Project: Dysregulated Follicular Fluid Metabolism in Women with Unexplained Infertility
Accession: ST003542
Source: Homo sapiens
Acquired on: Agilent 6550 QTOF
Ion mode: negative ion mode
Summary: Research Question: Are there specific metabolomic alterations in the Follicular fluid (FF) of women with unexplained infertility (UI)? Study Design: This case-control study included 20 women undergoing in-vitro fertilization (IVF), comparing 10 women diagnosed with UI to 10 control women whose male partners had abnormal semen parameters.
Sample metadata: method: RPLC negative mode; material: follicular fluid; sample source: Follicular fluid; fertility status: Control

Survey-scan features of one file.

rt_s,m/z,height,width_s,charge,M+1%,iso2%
66,406.764,4.0e3,15,-,-,-
66,278.822,3.9e3,26,-,-,-
66,290.850,3.7e3,12,-,-,-
66,276.826,3.4e3,19,-,-,-
66,462.725,3.1e3,12,-,-,-
66,538.746,3.1e3,15,-,-,-
66,636.511,1.7e3,15,-,-,-
66,386.933,1.7e3,18,-,-,-
66,336.779,1.3e3,19,-,-,-
70,810.382,3.2e3,15,-,-,-
70,514.884,2.1e3,15,-,-,-
70,518.596,1.9e3,15,-,-,-
70,360.788,1.7e3,11,-,-,-
70,520.595,1.6e3,19,-,-,-
70,499.908,1.4e3,15,-,-,-
70,322.848,1.3e3,18,-,-,-
70,752.427,8.7e2,15,-,-,-
74,472.911,4.1e3,15,-,-,-
74,217.025,3.9e3,15,-,-,-
74,280.934,3.6e3,11,-,-,-
74,259.068,3.4e3,11,-,-,-
74,195.046,3.3e3,15,-,-,-
74,226.971,2.3e3,22,-,-,-
74,588.826,2.2e3,15,-,-,-
74,526.875,2.2e3,15,-,-,-
74,191.016,2.1e3,18,-,-,-
74,650.854,1.8e3,15,-,-,-
78,528.870,3.3e3,15,-,-,-
78,164.066,2.1e3,18,-,-,-
78,131.079,1.1e3,18,-,-,-
78,246.956,1.1e3,21,-,-,-
78,172.988,1.0e3,20,-,-,-
78,168.829,8.5e2,19,-,-,-
81,369.113,2.1e3,26,-,-,-
81,244.959,1.7e3,18,-,-,-
81,316.977,7.0e2,20,-,-,-
85,357.034,2.8e3,15,-,-,-
85,107.046,2.6e3,28,-,-,-
85,303.042,2.3e3,15,-,-,-
85,211.995,1.9e3,27,-,-,-
